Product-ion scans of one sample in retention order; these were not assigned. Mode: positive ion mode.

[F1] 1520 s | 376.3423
- > 50 %: 302.3610
- 15–50 %: 137.0237	301.3327	331.3746	358.4225	359.3535
- ≤ 15 %: 138.0284	233.0948	243.9937	249.3083	263.2835	292.3534	293.2688	303.2922	316.2498	318.2687	319.1998	320.2725	321.2118	332.2970	349.4042	368.1553

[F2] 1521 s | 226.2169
- > 50 %: 208.1487
- 15–50 %: 83.0586	141.0936	166.1343	167.2137	180.2048	209.2579
- ≤ 15 %: 139.9958	152.0109	154.1811	155.1739	156.1029	164.1695	182.1317	184.1291	186.0034	192.1163

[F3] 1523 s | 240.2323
- > 50 %: 86.0896	181.2122	195.2156	222.1749
- 15–50 %: 137.1644	150.1571	156.1804	168.1639	205.2234	207.0527	208.2099
- ≤ 15 %: 72.0961	97.0848	123.1418	126.1501	140.1572	151.0854	166.9469	194.2103	198.2464	212.2559	224.1080

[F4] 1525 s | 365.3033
- > 50 %: 347.3195
- 15–50 %: 305.2747	309.3205	348.3488
- ≤ 15 %: 96.9347	99.0184	109.1404	123.0376	141.0647	151.1469	163.1464	165.1732	179.1177	187.1071	225.1766	243.2384	253.2125	295.3464	307.2705	319.3523	321.3952	329.3574

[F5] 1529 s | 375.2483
- > 50 %: 301.2112
- 15–50 %: 137.0185	375.2487

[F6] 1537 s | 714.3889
- > 50 %: 613.2681	669.3309
- 15–50 %: 369.1824	557.2061
- ≤ 15 %: 184.0737	301.1547

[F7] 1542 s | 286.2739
- > 50 %: 177.0675

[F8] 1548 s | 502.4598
- > 50 %: 390.4139
- 15–50 %: 363.4041	484.4697	485.4366
- ≤ 15 %: 140.1186	251.1722	295.3031	377.3677	389.4172	391.4021	417.3850	439.4980	457.4662

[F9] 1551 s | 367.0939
- > 50 %: 308.9711	349.3170
- 15–50 %: 340.0403
- ≤ 15 %: 95.0735	109.0673	111.1078	123.1153	137.1415	151.0631	165.1341	205.1690	279.2211	281.2046	299.2388	307.2774	310.3314	311.2926	321.3890	323.2306	331.3913	348.4019	350.3675

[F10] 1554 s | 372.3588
- > 50 %: 283.2775	355.2931	356.2346
- 15–50 %: 98.1288	312.3177	315.2511	327.3598	354.3869	357.2355
- ≤ 15 %: 151.0708	161.2014	191.0453	205.2364	247.2063	260.1951	266.2717	269.3269	270.9421	284.3215	287.2501	313.2477	314.1475

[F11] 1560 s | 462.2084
- > 50 %: 224.9789
- ≤ 15 %: 109.1004	184.8889	207.9745	208.9847	223.9782

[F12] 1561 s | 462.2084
- > 50 %: 445.3220	446.2106
- 15–50 %: 376.2608	403.4497	405.2726
- ≤ 15 %: 185.2297	301.3029	305.1685	321.2342	323.1834	327.2453	341.1655	345.3342	351.2639	375.4272	389.3376	390.3751	401.4876	402.3981	407.3232	417.6788	427.4240

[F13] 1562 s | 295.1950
- > 50 %: 295.1939
- ≤ 15 %: 95.0854	97.1009	99.0437	99.0800	109.1011	111.1169	123.1168	137.1328	151.1479	163.0965	165.1658	193.1999	195.1041	257.7422	277.2106	277.2873

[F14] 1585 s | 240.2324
- > 50 %: 86.0707	100.1151	181.0590	222.2013
- 15–50 %: 72.0766	141.1617	150.0860	155.1372	164.1874	195.0873	198.2190	223.0960
- ≤ 15 %: 90.0444	137.1829	140.1190	149.1911	153.0969	163.0680	179.1158	194.2243	204.1169	208.2479

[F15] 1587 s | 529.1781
- > 50 %: 511.6231	512.3673
- 15–50 %: 444.2693	473.4810
- ≤ 15 %: 286.0562	311.2292	353.3405	355.3990	361.3401	373.3769	427.1876	441.2371	442.4917	445.2010	469.0818	471.4312	482.8577	483.4990	484.5173	486.1941	487.5299	520.8749

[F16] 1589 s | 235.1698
- > 50 %: 217.1896
- 15–50 %: 137.1192	179.0830
- ≤ 15 %: 95.1018	107.1146	109.1156	123.1531	128.9771	131.0873	151.1962	157.1776	159.1533	165.1697	177.2157	189.2349	193.0507	203.1966

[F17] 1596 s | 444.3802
- > 50 %: 426.4697	427.4052	429.2326
- 15–50 %: 359.3273	381.3780	399.4909
- ≤ 15 %: 255.0804	300.3531	313.1959	341.2867	343.2632	344.1354	355.3561	360.2015	364.2175	387.3842	389.2954	398.3734	414.3806	417.8859	425.7193	428.1468

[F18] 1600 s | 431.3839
- > 50 %: 98.9838
- 15–50 %: 208.9529	210.9495
- ≤ 15 %: 112.1490	114.9317	117.0691	128.9537	156.0073	163.1479	224.2500	228.1982	309.1555	312.2979	343.0126	361.0229	371.2380	372.4412	372.9643	374.2846	388.2183

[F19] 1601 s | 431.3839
- > 50 %: 244.0810
- 15–50 %: 173.0782	228.2293
- ≤ 15 %: 95.0250	131.0287	149.1143	163.1001	181.1144	191.1015	193.1137	198.1781	209.1308	211.0575	226.2312	227.2360	272.2542	318.9371	321.0423	343.1569	386.4012	413.3666	414.4744

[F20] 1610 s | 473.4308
- > 50 %: 417.3558	455.3961
- 15–50 %: 239.1452	244.1857	251.1923	319.1877	389.1657	410.2467	413.4492	414.3584	415.2036	456.3370
- ≤ 15 %: 128.9666	173.1595	191.1199	253.3099	272.2120	311.2735	325.2281	354.3164	388.2573	415.9928

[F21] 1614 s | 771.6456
- > 50 %: 712.7638	754.4279	771.6534
- 15–50 %: 184.0736	588.6748	647.6887	686.7303	712.0826	713.7187	714.5115	727.7228	728.6285	755.1725
- ≤ 15 %: 408.2913	515.3543	562.9575	587.6707	608.2531	673.6931	676.5747	684.7784	709.8666

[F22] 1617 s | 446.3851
- > 50 %: 428.3421	429.3885	430.2240
- 15–50 %: 362.1116	386.4462	401.2733	402.2604	410.4382	446.3853
- ≤ 15 %: 163.0898	191.1138	244.2748	303.9876	368.3914	369.2982	373.2627	383.4243	385.7414	387.3496	389.3788	390.3651	399.3464

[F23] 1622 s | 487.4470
- > 50 %: 198.1717	469.5369	470.4226
- 15–50 %: 163.1101	175.1612	226.0882	228.2145	380.3082	403.2302	429.2904	431.3872	441.4914
- ≤ 15 %: 128.0861	133.1058	244.2394	260.1920	267.0202	327.3315	337.3810	362.4422	402.2552	455.4319

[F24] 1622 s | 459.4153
- > 50 %: 403.2035
- 15–50 %: 347.1408
- ≤ 15 %: 128.9541	264.1699	309.2794

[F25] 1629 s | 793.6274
- > 50 %: 408.3025	735.6678
- 15–50 %: 606.6629	608.7344	645.6534	708.2553	734.6092
- ≤ 15 %: 183.9822	249.2551	377.9873	454.5213	607.6338	643.7084	652.9255	706.6408	709.2302	712.4347	719.7681	720.6509	729.3718	761.4229	776.4135

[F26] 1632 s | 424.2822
- > 50 %: 237.1734
- 15–50 %: 266.1635	407.4070
- ≤ 15 %: 222.1060	265.1484	282.1929	310.2196	378.3340	422.3528

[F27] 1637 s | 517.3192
- > 50 %: 323.2073	377.0819	499.4635
- 15–50 %: 239.0316	321.2031	347.3542	356.2709	391.2837	417.3396	430.2964	432.1295	433.2425	439.3100	443.0012	457.2620	458.2225	459.2506	460.0081	472.4638	498.4620	500.3356
- ≤ 15 %: 481.4850

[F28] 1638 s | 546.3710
- > 50 %: 487.3451	529.3962
- 15–50 %: 461.3363	528.5073
- ≤ 15 %: 255.1452	278.0871	288.1259	317.8557	390.3015	397.4165	444.2525	449.4681	455.5303	462.0241	463.7888	483.3522	488.4885	490.3091	501.7947	503.3508	511.4228	514.8497

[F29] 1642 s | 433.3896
- > 50 %: 320.9726	322.9575	415.3400
- 15–50 %: 191.2117	211.0702	244.1209	245.1529	246.2525	375.2927	416.3241
- ≤ 15 %: 151.1903	163.1750	209.1581	210.2531	229.2458	275.3315	318.9702	349.1931	377.3434	388.4547	417.3031	425.1790

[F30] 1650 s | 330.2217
- > 50 %: 270.2373	312.3003
- 15–50 %: 245.0415	271.0592	313.3095
- ≤ 15 %: 130.1293	148.1296	177.0990	189.1706	210.1032	220.1823	251.1504	253.1461	254.1394	255.0438	267.2736	268.8940	272.1031	284.9727	286.3490	288.2702	300.7766

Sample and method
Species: Homo sapiens
Mass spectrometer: LTQ Orbitrap Velos
Study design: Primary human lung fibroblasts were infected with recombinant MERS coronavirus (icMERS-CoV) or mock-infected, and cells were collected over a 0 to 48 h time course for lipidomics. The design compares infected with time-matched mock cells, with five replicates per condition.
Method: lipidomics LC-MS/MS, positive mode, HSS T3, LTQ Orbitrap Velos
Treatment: mock infection (no virus)
Material: primary lung fibroblasts
Time: 36 h
Dataset: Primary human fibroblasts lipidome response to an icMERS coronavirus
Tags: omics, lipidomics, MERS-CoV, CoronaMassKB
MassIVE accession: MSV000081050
